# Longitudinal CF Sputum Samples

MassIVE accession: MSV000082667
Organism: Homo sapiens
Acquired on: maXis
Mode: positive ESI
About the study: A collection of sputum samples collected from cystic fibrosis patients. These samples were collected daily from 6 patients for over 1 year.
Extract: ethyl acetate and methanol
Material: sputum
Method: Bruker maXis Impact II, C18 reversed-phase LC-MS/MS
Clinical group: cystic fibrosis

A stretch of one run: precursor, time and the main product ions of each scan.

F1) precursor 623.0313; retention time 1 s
- 540.005; 999
- 623.040; 497

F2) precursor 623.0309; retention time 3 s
- 393.972; 272
- 477.978; 281
- 539.997; 460
- 558.011; 609
- 623.027; 999

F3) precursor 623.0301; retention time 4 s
- 540.008; 435
- 558.029; 213
- 623.035; 999

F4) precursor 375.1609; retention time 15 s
- 83.032; 400
- 84.034; 38
- 89.040; 49
- 98.074; 162
- 113.032; 55
- 115.049; 59
- 116.043; 368
- 116.078; 586
- 127.044; 91
- 129.073; 47
- 140.070; 51
- 158.077; 999
- 159.080; 154
- 169.943; 60
- 186.100; 88
- 201.077; 49
- 225.981; 48
- 300.135; 55

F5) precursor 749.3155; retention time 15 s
- 116.080; 120
- 158.077; 295
- 159.081; 30
- 434.192; 36
- 573.259; 178
- 574.269; 43
- 591.262; 999
- 592.265; 272
- 593.268; 90
- 749.316; 843

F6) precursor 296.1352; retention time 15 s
- 84.063; 169
- 85.047; 168
- 88.057; 143
- 91.036; 157
- 98.074; 595
- 113.032; 226
- 114.065; 139
- 116.043; 591
- 120.052; 450
- 123.084; 216
- 158.077; 999
- 169.079; 208
- 169.942; 250
- 198.031; 200
- 207.088; 152
- 225.087; 180
- 256.124; 367
- 296.136; 417

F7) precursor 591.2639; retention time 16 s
- 98.073; 31
- 112.870; 34
- 113.032; 37
- 116.041; 97
- 116.079; 236
- 158.076; 703
- 159.078; 61
- 185.911; 53
- 186.100; 66
- 201.881; 34
- 398.182; 45
- 416.193; 32
- 434.199; 86
- 435.195; 24
- 573.255; 181
- 574.262; 64
- 589.105; 23
- 591.263; 999

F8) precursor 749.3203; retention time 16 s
- 83.032; 40
- 115.048; 41
- 116.079; 160
- 158.078; 344
- 159.081; 41
- 398.183; 34
- 434.196; 48
- 573.260; 184
- 574.261; 81
- 591.266; 999
- 592.267; 352
- 593.270; 71
- 749.318; 618

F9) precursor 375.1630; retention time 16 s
- 83.029; 91
- 98.074; 140
- 115.048; 50
- 116.044; 137
- 116.080; 493
- 127.046; 55
- 129.073; 61
- 134.969; 51
- 156.100; 46
- 158.077; 999
- 159.080; 179
- 176.021; 49
- 185.909; 80
- 186.099; 59
- 186.123; 45
- 191.024; 60
- 220.012; 46
- 296.136; 66

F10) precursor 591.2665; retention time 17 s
- 98.075; 39
- 116.043; 101
- 116.079; 213
- 158.078; 693
- 159.083; 72
- 176.023; 30
- 180.858; 27
- 186.100; 55
- 196.827; 26
- 201.879; 37
- 229.921; 27
- 398.184; 90
- 416.188; 52
- 417.197; 25
- 434.195; 121
- 573.263; 133
- 574.264; 64
- 591.266; 999

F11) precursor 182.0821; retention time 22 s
- 91.058; 999
- 92.061; 105
- 95.052; 275
- 96.059; 50
- 107.053; 236
- 118.068; 102
- 119.052; 324
- 123.048; 101

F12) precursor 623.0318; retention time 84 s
- 126.089; 194
- 231.059; 160
- 232.850; 162
- 247.996; 198
- 249.057; 166
- 284.888; 187
- 349.973; 181
- 389.197; 164
- 409.084; 177
- 414.452; 234
- 415.973; 225
- 432.966; 202
- 441.107; 200
- 476.003; 334
- 477.993; 303
- 540.005; 999
- 558.009; 252
- 623.029; 861

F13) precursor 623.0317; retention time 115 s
- 157.097; 159
- 266.926; 151
- 296.867; 190
- 331.952; 245
- 334.904; 190
- 351.962; 263
- 369.954; 151
- 393.966; 380
- 397.955; 169
- 402.996; 149
- 413.984; 241
- 455.986; 208
- 456.926; 153
- 477.985; 335
- 539.998; 731
- 558.021; 178
- 559.009; 180
- 623.032; 999

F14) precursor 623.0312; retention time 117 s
- 185.946; 167
- 204.981; 241
- 243.955; 190
- 273.150; 187
- 296.881; 169
- 331.954; 206
- 361.841; 208
- 373.975; 194
- 378.857; 227
- 393.972; 396
- 415.971; 194
- 416.950; 227
- 455.977; 266
- 474.883; 169
- 477.988; 275
- 540.003; 999
- 541.000; 194
- 558.008; 185

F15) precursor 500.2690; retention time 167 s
- 129.105; 338
- 136.070; 67
- 203.102; 188
- 230.117; 108
- 240.134; 443
- 242.150; 77
- 243.135; 332
- 244.097; 74
- 261.145; 97
- 341.169; 63
- 351.166; 270
- 369.177; 446
- 460.239; 170
- 461.248; 61
- 482.257; 79
- 498.241; 101
- 498.313; 62
- 500.274; 999

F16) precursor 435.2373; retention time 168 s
- 129.106; 328
- 155.081; 159
- 185.093; 213
- 200.142; 146
- 203.102; 999
- 204.113; 163
- 213.088; 230
- 215.147; 155
- 221.095; 152
- 226.152; 191
- 231.096; 553
- 244.161; 383
- 263.148; 162
- 267.105; 154
- 284.126; 149
- 325.189; 506
- 336.661; 171
- 358.204; 256

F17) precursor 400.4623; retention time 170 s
- 86.102; 329
- 102.060; 243
- 110.074; 326
- 120.081; 268
- 129.104; 999
- 136.078; 209
- 140.072; 334
- 155.084; 440
- 173.094; 271
- 183.116; 292
- 183.148; 679
- 201.124; 205
- 203.103; 748
- 226.155; 331
- 228.139; 352
- 229.153; 225
- 231.100; 403
- 325.185; 334

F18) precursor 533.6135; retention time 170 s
- 110.073; 259
- 173.092; 156
- 185.094; 186
- 203.104; 999
- 204.108; 221
- 211.147; 195
- 226.120; 141
- 231.096; 829
- 302.135; 372
- 325.189; 272
- 326.192; 179
- 400.187; 142
- 401.205; 144
- 433.235; 191
- 439.240; 156
- 487.761; 244
- 531.343; 200
- 533.612; 315

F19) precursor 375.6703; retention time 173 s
- 84.049; 204
- 84.086; 380
- 86.102; 210
- 110.074; 487
- 129.105; 999
- 130.109; 219
- 143.046; 169
- 147.115; 221
- 158.115; 180
- 181.064; 186
- 185.058; 597
- 201.125; 482
- 203.070; 172
- 229.117; 237
- 240.135; 428
- 251.107; 172
- 260.191; 192
- 371.236; 379

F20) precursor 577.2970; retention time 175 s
- 130.109; 223
- 132.105; 163
- 136.083; 168
- 201.123; 410
- 217.121; 275
- 229.156; 181
- 276.161; 278
- 303.082; 163
- 313.187; 181
- 327.213; 185
- 363.179; 214
- 398.197; 234
- 460.242; 196
- 483.214; 241
- 495.266; 166
- 574.786; 166
- 575.302; 250
- 577.294; 999

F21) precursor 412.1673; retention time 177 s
- 86.101; 185
- 104.056; 127
- 120.086; 132
- 129.105; 348
- 132.083; 161
- 136.076; 178
- 159.096; 136
- 167.090; 163
- 170.061; 418
- 197.128; 154
- 201.123; 999
- 241.129; 131
- 251.113; 132
- 258.149; 131
- 267.105; 127
- 285.082; 227
- 407.187; 181
- 412.169; 139

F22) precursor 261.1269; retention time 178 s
- 80.053; 83
- 85.016; 76
- 86.100; 72
- 98.986; 61
- 102.044; 98
- 103.056; 706
- 115.062; 72
- 116.073; 62
- 116.982; 82
- 118.072; 72
- 120.084; 999
- 120.103; 199
- 121.085; 68
- 129.105; 61
- 146.063; 61
- 151.058; 87
- 197.107; 78
- 211.035; 61

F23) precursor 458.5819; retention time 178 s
- 102.058; 274
- 129.104; 999
- 132.100; 172
- 136.076; 220
- 143.120; 205
- 171.115; 211
- 182.080; 237
- 187.112; 201
- 201.121; 272
- 215.139; 187
- 227.177; 173
- 229.157; 227
- 230.078; 466
- 245.082; 227
- 302.105; 186
- 309.115; 197
- 345.222; 195
- 412.736; 210

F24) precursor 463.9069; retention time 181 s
- 102.056; 209
- 110.073; 575
- 120.084; 248
- 129.105; 407
- 136.079; 374
- 169.133; 177
- 201.122; 296
- 215.139; 999
- 216.096; 200
- 216.138; 208
- 221.097; 166
- 243.134; 181
- 254.168; 165
- 263.142; 216
- 267.106; 189
- 356.145; 382
- 454.235; 377
- 462.251; 186

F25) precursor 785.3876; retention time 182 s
- 215.139; 75
- 244.139; 73
- 348.072; 119
- 440.245; 82
- 446.680; 66
- 535.305; 66
- 559.256; 85
- 616.323; 80
- 619.265; 96
- 623.759; 84
- 653.276; 108
- 669.279; 288
- 670.284; 96
- 672.271; 96
- 780.714; 69
- 782.369; 76
- 783.373; 151
- 785.387; 999

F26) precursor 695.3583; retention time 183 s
- 136.069; 56
- 215.145; 79
- 244.099; 92
- 300.134; 54
- 334.190; 60
- 360.135; 118
- 481.208; 169
- 482.206; 90
- 514.251; 45
- 588.306; 81
- 629.841; 48
- 673.317; 51
- 675.324; 51
- 685.368; 66
- 692.335; 61
- 693.307; 82
- 693.384; 87
- 695.359; 999

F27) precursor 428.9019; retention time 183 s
- 84.084; 387
- 86.105; 192
- 102.058; 223
- 116.038; 250
- 120.084; 300
- 129.104; 999
- 133.065; 332
- 173.094; 313
- 173.130; 260
- 201.125; 496
- 215.139; 257
- 229.155; 452
- 235.118; 208
- 263.142; 200
- 292.140; 209
- 381.220; 317
- 392.184; 201
- 399.237; 230

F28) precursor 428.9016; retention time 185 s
- 86.101; 273
- 87.061; 179
- 110.076; 259
- 124.084; 174
- 129.105; 999
- 130.052; 198
- 133.066; 262
- 136.079; 273
- 171.115; 258
- 199.104; 245
- 201.124; 292
- 215.140; 506
- 217.083; 236
- 229.116; 218
- 229.156; 428
- 247.147; 187
- 281.126; 181
- 420.227; 203

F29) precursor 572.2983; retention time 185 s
- 129.104; 472
- 132.104; 320
- 203.105; 312
- 203.137; 277
- 215.141; 415
- 229.154; 999
- 231.101; 681
- 258.142; 297
- 313.187; 309
- 314.166; 315
- 344.179; 288
- 359.158; 277
- 442.229; 468
- 464.737; 459
- 466.207; 275
- 507.257; 301
- 508.270; 307
- 570.335; 358

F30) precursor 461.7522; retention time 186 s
- 102.059; 223
- 110.075; 500
- 129.105; 592
- 136.079; 262
- 165.056; 201
- 182.084; 262
- 199.070; 248
- 201.124; 551
- 215.140; 999
- 216.098; 293
- 227.104; 251
- 263.139; 215
- 352.197; 220
- 354.171; 436
- 356.142; 247
- 396.151; 262
- 454.240; 385
- 461.750; 481

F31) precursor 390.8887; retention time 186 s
- 101.078; 161
- 116.075; 215
- 120.069; 357
- 124.088; 266
- 129.104; 999
- 130.105; 173
- 136.079; 232
- 167.080; 153
- 170.059; 166
- 173.132; 372
- 195.085; 168
- 201.123; 172
- 204.113; 179
- 212.119; 171
- 246.140; 155
- 249.128; 185
- 281.129; 182
- 317.188; 187

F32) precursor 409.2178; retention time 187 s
- 86.100; 321
- 120.082; 261
- 129.105; 571
- 132.106; 247
- 136.079; 487
- 166.090; 237
- 167.081; 193
- 186.127; 249
- 195.079; 342
- 201.125; 999
- 202.127; 186
- 215.139; 212
- 231.098; 222
- 235.116; 203
- 247.131; 175
- 251.103; 712
- 297.153; 204
- 315.164; 292

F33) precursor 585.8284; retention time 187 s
- 110.071; 168
- 129.105; 461
- 136.079; 145
- 201.124; 147
- 215.142; 184
- 229.163; 210
- 244.090; 168
- 244.164; 175
- 247.139; 182
- 274.157; 186
- 292.164; 258
- 340.135; 141
- 420.227; 173
- 462.255; 156
- 462.761; 236
- 522.277; 129
- 526.303; 226
- 585.831; 999

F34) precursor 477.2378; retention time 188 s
- 84.085; 254
- 87.104; 249
- 129.105; 550
- 136.078; 244
- 159.093; 959
- 170.060; 299
- 187.074; 212
- 189.087; 244
- 201.122; 999
- 215.139; 434
- 216.136; 561
- 217.085; 323
- 229.118; 341
- 233.150; 260
- 245.076; 784
- 255.146; 238
- 263.139; 409
- 272.176; 264

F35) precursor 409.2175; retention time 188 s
- 84.085; 227
- 86.100; 472
- 102.058; 165
- 110.075; 198
- 120.085; 378
- 129.104; 999
- 132.104; 229
- 136.078; 235
- 186.125; 651
- 188.069; 186
- 195.076; 146
- 201.124; 311
- 205.098; 135
- 215.141; 133
- 241.083; 182
- 251.103; 435
- 263.137; 196
- 297.157; 158

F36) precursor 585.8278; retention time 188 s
- 129.105; 376
- 136.077; 106
- 215.138; 116
- 229.152; 109
- 240.135; 93
- 247.143; 166
- 274.153; 96
- 292.174; 278
- 317.182; 95
- 356.221; 106
- 440.248; 90
- 462.755; 116
- 521.771; 90
- 526.298; 210
- 526.804; 96
- 548.284; 91
- 583.328; 97
- 585.824; 999

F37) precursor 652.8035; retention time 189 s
- 129.103; 163
- 147.113; 66
- 217.118; 51
- 229.153; 83
- 243.143; 54
- 258.139; 47
- 259.092; 67
- 263.141; 61
- 320.141; 55
- 356.217; 60
- 379.180; 47
- 413.159; 50
- 530.790; 52
- 617.336; 78
- 622.773; 56
- 651.262; 71
- 651.298; 101
- 652.805; 999

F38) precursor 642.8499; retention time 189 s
- 129.103; 271
- 133.061; 186
- 197.124; 109
- 201.123; 204
- 215.108; 109
- 234.107; 154
- 300.178; 117
- 304.164; 168
- 336.152; 140
- 358.177; 120
- 360.132; 123
- 415.216; 136
- 497.770; 134
- 634.840; 115
- 640.338; 245
- 641.277; 207
- 641.336; 266
- 642.844; 999

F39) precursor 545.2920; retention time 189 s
- 136.075; 216
- 141.064; 159
- 185.127; 296
- 199.182; 162
- 201.121; 335
- 203.104; 154
- 215.139; 999
- 216.139; 237
- 226.121; 163
- 229.117; 235
- 231.098; 233
- 245.080; 154
- 258.108; 602
- 259.109; 184
- 286.135; 160
- 329.186; 192
- 357.175; 278
- 365.234; 166

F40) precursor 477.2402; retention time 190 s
- 120.085; 266
- 129.105; 999
- 136.079; 517
- 159.095; 465
- 170.061; 786
- 182.082; 350
- 187.090; 302
- 197.127; 264
- 201.127; 482
- 215.143; 341
- 216.138; 339
- 230.118; 295
- 243.138; 256
- 263.141; 382
- 272.176; 632
- 326.181; 252
- 344.192; 497
- 358.169; 260

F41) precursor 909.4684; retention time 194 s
- 215.141; 654
- 316.184; 106
- 342.133; 146
- 360.134; 106
- 413.166; 433
- 414.169; 110
- 431.177; 999
- 432.186; 197
- 573.325; 119
- 643.283; 99
- 670.303; 413
- 672.308; 95
- 694.379; 309
- 694.884; 188
- 695.378; 180
- 802.881; 117
- 906.462; 89
- 909.472; 401

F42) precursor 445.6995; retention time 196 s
- 86.099; 236
- 110.073; 294
- 120.083; 846
- 132.082; 243
- 136.078; 519
- 159.093; 999
- 165.056; 292
- 170.063; 319
- 182.083; 253
- 201.123; 180
- 202.083; 161
- 229.154; 217
- 269.160; 191
- 275.125; 481
- 324.144; 599
- 332.653; 161
- 404.167; 172
- 416.181; 214

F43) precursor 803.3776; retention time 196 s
- 311.136; 142
- 355.195; 224
- 415.254; 626
- 416.254; 198
- 424.222; 225
- 472.280; 251
- 555.203; 323
- 559.306; 306
- 573.209; 265
- 640.301; 142
- 650.278; 217
- 658.305; 219
- 668.284; 686
- 669.284; 315
- 686.299; 434
- 687.296; 201
- 785.365; 207
- 803.378; 999

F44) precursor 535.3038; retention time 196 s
- 84.085; 100
- 86.103; 151
- 110.076; 129
- 124.089; 181
- 129.103; 766
- 136.079; 524
- 201.125; 152
- 215.139; 116
- 247.145; 330
- 390.232; 100
- 420.221; 108
- 421.178; 113
- 422.203; 102
- 439.267; 243
- 463.263; 158
- 476.761; 121
- 491.256; 145
- 535.304; 999

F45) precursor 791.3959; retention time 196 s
- 129.105; 83
- 189.084; 71
- 233.094; 109
- 251.107; 107
- 268.126; 93
- 286.176; 172
- 338.139; 71
- 357.212; 163
- 358.206; 112
- 361.194; 70
- 417.184; 157
- 435.189; 999
- 436.191; 206
- 437.189; 84
- 455.281; 70
- 506.237; 179
- 541.288; 72
- 791.392; 319

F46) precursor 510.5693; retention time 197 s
- 110.073; 236
- 129.105; 371
- 136.077; 999
- 166.085; 210
- 215.103; 279
- 215.139; 245
- 216.100; 356
- 217.085; 522
- 217.138; 712
- 229.117; 316
- 243.135; 298
- 244.094; 222
- 251.102; 267
- 281.149; 271
- 295.170; 611
- 343.160; 245
- 380.146; 204
- 508.243; 210

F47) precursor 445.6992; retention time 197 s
- 86.101; 295
- 110.074; 374
- 120.083; 999
- 129.103; 135
- 130.065; 147
- 136.078; 396
- 159.093; 620
- 165.056; 210
- 170.063; 242
- 173.130; 189
- 182.080; 252
- 202.081; 189
- 235.105; 144
- 239.112; 192
- 275.124; 265
- 314.137; 155
- 324.145; 311
- 416.180; 162

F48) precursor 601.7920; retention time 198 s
- 129.102; 343
- 203.103; 975
- 204.105; 176
- 215.140; 175
- 229.155; 478
- 284.122; 235
- 300.162; 177
- 343.188; 165
- 354.121; 174
- 360.125; 174
- 397.213; 179
- 427.202; 275
- 470.208; 156
- 486.252; 375
- 488.292; 168
- 501.183; 215
- 599.338; 999
- 599.831; 162

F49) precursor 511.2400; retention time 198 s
- 136.078; 949
- 166.087; 156
- 171.079; 228
- 173.056; 135
- 182.081; 154
- 187.105; 273
- 197.132; 139
- 215.139; 150
- 217.083; 999
- 217.136; 152
- 218.088; 149
- 223.154; 152
- 229.153; 157
- 244.088; 169
- 245.074; 186
- 251.103; 194
- 295.163; 940
- 380.140; 224

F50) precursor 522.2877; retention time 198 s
- 120.084; 268
- 129.103; 613
- 136.078; 328
- 157.133; 269
- 182.083; 584
- 185.128; 999
- 201.123; 234
- 203.107; 240
- 215.137; 194
- 239.104; 427
- 244.126; 195
- 279.131; 193
- 284.202; 237
- 293.111; 348
- 338.170; 419
- 341.215; 217
- 398.723; 322
- 522.284; 335

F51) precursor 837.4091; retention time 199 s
- 215.140; 211
- 306.148; 229
- 323.168; 220
- 369.185; 157
- 441.174; 353
- 458.198; 302
- 499.226; 149
- 515.244; 321
- 516.241; 202
- 629.320; 202
- 630.330; 201
- 655.301; 230
- 672.325; 333
- 794.401; 292
- 795.408; 181
- 820.375; 303
- 821.382; 238
- 837.406; 999

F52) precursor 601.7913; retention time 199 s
- 120.085; 138
- 201.119; 135
- 203.103; 895
- 204.106; 145
- 229.153; 291
- 243.139; 148
- 244.088; 115
- 284.127; 186
- 350.170; 263
- 359.114; 178
- 360.107; 113
- 369.214; 168
- 397.205; 354
- 470.235; 111
- 482.294; 126
- 486.249; 111
- 599.335; 999
- 601.792; 115

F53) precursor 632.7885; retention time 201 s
- 129.104; 204
- 171.113; 201
- 201.123; 222
- 217.077; 192
- 229.115; 253
- 235.120; 182
- 243.132; 200
- 260.157; 252
- 262.142; 198
- 279.132; 999
- 343.198; 306
- 354.121; 204
- 360.121; 200
- 449.210; 288
- 556.256; 197
- 585.307; 192
- 630.374; 229
- 630.873; 184

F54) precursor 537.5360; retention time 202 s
- 84.084; 254
- 86.106; 237
- 101.073; 325
- 120.084; 999
- 121.085; 252
- 129.105; 685
- 130.062; 235
- 159.077; 247
- 203.103; 655
- 215.144; 285
- 231.113; 336
- 243.134; 311
- 244.090; 440
- 288.087; 242
- 525.296; 471
- 525.791; 359
- 535.306; 385
- 535.803; 287

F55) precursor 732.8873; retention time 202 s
- 155.082; 340
- 201.121; 192
- 213.123; 165
- 215.138; 167
- 240.134; 178
- 243.132; 260
- 314.132; 166
- 360.124; 179
- 486.251; 166
- 525.266; 368
- 593.768; 173
- 674.834; 368
- 716.351; 180
- 725.415; 206
- 729.321; 165
- 730.392; 242
- 731.351; 243
- 732.883; 999

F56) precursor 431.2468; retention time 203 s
- 84.083; 140
- 110.074; 385
- 112.088; 200
- 115.095; 127
- 120.083; 999
- 129.068; 123
- 129.104; 281
- 157.100; 162
- 159.092; 216
- 173.059; 177
- 173.127; 230
- 185.098; 122
- 201.123; 163
- 212.142; 176
- 237.133; 415
- 254.162; 260
- 308.175; 198
- 325.206; 176

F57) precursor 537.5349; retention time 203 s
- 110.072; 317
- 120.083; 762
- 129.066; 404
- 129.106; 427
- 136.079; 321
- 185.092; 408
- 237.131; 305
- 244.091; 829
- 279.172; 470
- 284.131; 999
- 288.084; 920
- 289.080; 375
- 292.133; 395
- 302.104; 345
- 382.882; 561
- 425.239; 462
- 525.296; 445
- 537.527; 588

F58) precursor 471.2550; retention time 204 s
- 129.101; 235
- 136.077; 999
- 147.047; 191
- 159.096; 273
- 200.140; 228
- 201.124; 435
- 209.096; 196
- 215.140; 327
- 229.119; 248
- 229.152; 614
- 233.128; 181
- 243.172; 199
- 245.182; 220
- 298.148; 186
- 389.725; 403
- 390.229; 290
- 394.206; 218
- 471.262; 350

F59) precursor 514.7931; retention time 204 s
- 132.107; 233
- 136.077; 169
- 159.095; 320
- 197.130; 224
- 199.111; 151
- 215.136; 190
- 227.100; 193
- 229.156; 213
- 243.131; 168
- 256.093; 195
- 273.117; 193
- 286.140; 179
- 385.221; 213
- 386.199; 148
- 392.245; 151
- 506.776; 173
- 512.320; 254
- 514.795; 999

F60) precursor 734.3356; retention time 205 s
- 129.104; 57
- 244.131; 77
- 245.188; 29
- 294.178; 43
- 346.152; 29
- 360.119; 34
- 360.211; 31
- 373.167; 33
- 379.168; 27
- 470.237; 30
- 567.277; 47
- 623.972; 30
- 702.334; 39
- 702.843; 29
- 725.831; 30
- 731.359; 57
- 732.328; 53
- 734.333; 999

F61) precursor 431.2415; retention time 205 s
- 86.099; 400
- 110.074; 442
- 116.071; 231
- 120.082; 999
- 127.054; 401
- 129.104; 691
- 159.093; 251
- 167.087; 204
- 170.059; 187
- 173.131; 212
- 185.106; 294
- 187.074; 234
- 188.070; 194
- 201.121; 234
- 212.138; 246
- 237.133; 395
- 254.159; 373
- 284.133; 226

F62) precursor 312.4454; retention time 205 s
- 86.098; 269
- 110.073; 987
- 112.092; 356
- 120.084; 999
- 127.089; 222
- 129.104; 691
- 155.081; 448
- 156.077; 951
- 157.109; 830
- 159.075; 349
- 183.149; 363
- 225.170; 532
- 231.121; 222
- 242.200; 782
- 253.163; 260
- 269.205; 226
- 270.193; 490
- 284.124; 328

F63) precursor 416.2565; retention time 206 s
- 84.084; 231
- 86.101; 359
- 110.072; 362
- 129.105; 598
- 155.081; 258
- 156.078; 999
- 157.107; 200
- 188.072; 372
- 200.141; 550
- 201.124; 371
- 225.170; 330
- 253.169; 214
- 270.193; 530
- 284.125; 443
- 355.278; 802
- 383.276; 968
- 384.276; 297
- 397.208; 189

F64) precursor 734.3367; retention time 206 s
- 129.107; 120
- 201.128; 32
- 215.138; 34
- 244.127; 73
- 245.182; 34
- 294.179; 82
- 301.109; 51
- 373.177; 37
- 564.316; 37
- 585.242; 39
- 702.335; 39
- 725.315; 37
- 730.901; 39
- 731.297; 37
- 731.362; 53
- 731.405; 50
- 732.353; 83
- 734.336; 999

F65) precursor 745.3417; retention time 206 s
- 129.103; 270
- 215.138; 278
- 311.124; 507
- 521.263; 999
- 522.263; 289
- 534.245; 316
- 591.415; 653
- 614.309; 341
- 623.871; 257
- 637.651; 248
- 638.783; 321
- 672.321; 272
- 716.391; 248
- 741.400; 257
- 742.416; 678
- 743.312; 280
- 743.375; 275
- 743.428; 507

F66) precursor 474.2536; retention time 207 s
- 86.100; 469
- 124.088; 188
- 136.077; 999
- 137.084; 254
- 143.119; 283
- 201.124; 459
- 202.127; 230
- 229.119; 305
- 229.153; 337
- 231.064; 251
- 245.185; 529
- 246.142; 451
- 338.144; 226
- 344.140; 225
- 356.175; 180
- 389.722; 419
- 451.234; 208
- 471.769; 193

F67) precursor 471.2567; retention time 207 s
- 86.101; 256
- 124.089; 319
- 129.104; 257
- 136.077; 999
- 159.093; 367
- 170.060; 256
- 183.151; 186
- 190.068; 190
- 201.124; 251
- 246.137; 217
- 281.122; 203
- 317.187; 272
- 331.184; 178
- 389.726; 742
- 390.229; 238
- 439.264; 264
- 451.219; 234
- 471.256; 252

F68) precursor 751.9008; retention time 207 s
- 85.032; 33
- 158.119; 52
- 328.219; 115
- 416.238; 32
- 465.283; 42
- 588.794; 42
- 591.420; 188
- 592.420; 103
- 636.344; 39
- 735.023; 35
- 740.867; 31
- 748.368; 47
- 749.350; 62
- 749.419; 42
- 749.511; 655
- 749.848; 49
- 750.351; 46
- 751.900; 999

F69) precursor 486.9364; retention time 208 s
- 86.100; 256
- 120.082; 185
- 129.105; 502
- 200.141; 389
- 201.124; 999
- 215.142; 269
- 217.087; 232
- 229.117; 559
- 243.132; 557
- 244.096; 291
- 244.127; 191
- 245.079; 395
- 255.161; 169
- 260.160; 279
- 260.201; 188
- 312.152; 211
- 357.177; 239
- 486.941; 186

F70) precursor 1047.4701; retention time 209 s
- 186.075; 64
- 198.061; 72
- 260.157; 66
- 261.120; 66
- 447.244; 79
- 562.278; 66
- 672.195; 63
- 675.298; 66
- 677.308; 65
- 821.420; 63
- 826.390; 72
- 840.300; 69
- 867.402; 67
- 892.956; 70
- 1043.521; 70
- 1044.531; 125
- 1045.460; 77
- 1047.467; 999

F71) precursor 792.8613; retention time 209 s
- 386.168; 112
- 456.279; 74
- 507.224; 70
- 517.202; 73
- 535.221; 139
- 536.224; 62
- 620.281; 66
- 680.274; 171
- 698.280; 324
- 699.282; 158
- 719.836; 60
- 789.360; 73
- 789.419; 93
- 789.893; 60
- 790.391; 109
- 790.424; 91
- 791.340; 82
- 792.860; 999

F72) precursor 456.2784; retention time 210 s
- 86.101; 145
- 110.076; 270
- 116.074; 143
- 120.083; 543
- 129.104; 338
- 136.078; 150
- 143.117; 198
- 155.085; 171
- 159.094; 145
- 183.112; 171
- 200.140; 155
- 201.123; 778
- 212.103; 999
- 229.120; 159
- 229.154; 386
- 297.190; 347
- 325.194; 198
- 338.153; 153

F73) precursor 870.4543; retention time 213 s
- 270.106; 129
- 398.167; 336
- 400.172; 116
- 497.232; 249
- 498.223; 111
- 610.316; 118
- 622.274; 195
- 623.274; 154
- 628.330; 999
- 629.328; 216
- 640.287; 351
- 641.296; 109
- 721.355; 192
- 722.355; 135
- 739.359; 460
- 740.366; 270
- 868.473; 105
- 870.458; 817

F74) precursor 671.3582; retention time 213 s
- 120.082; 97
- 129.104; 135
- 187.111; 91
- 187.150; 107
- 199.107; 169
- 201.124; 255
- 227.103; 999
- 229.116; 82
- 244.132; 119
- 298.164; 122
- 326.167; 621
- 327.174; 140
- 337.101; 97
- 338.149; 402
- 360.132; 82
- 443.248; 764
- 444.252; 138
- 554.278; 92
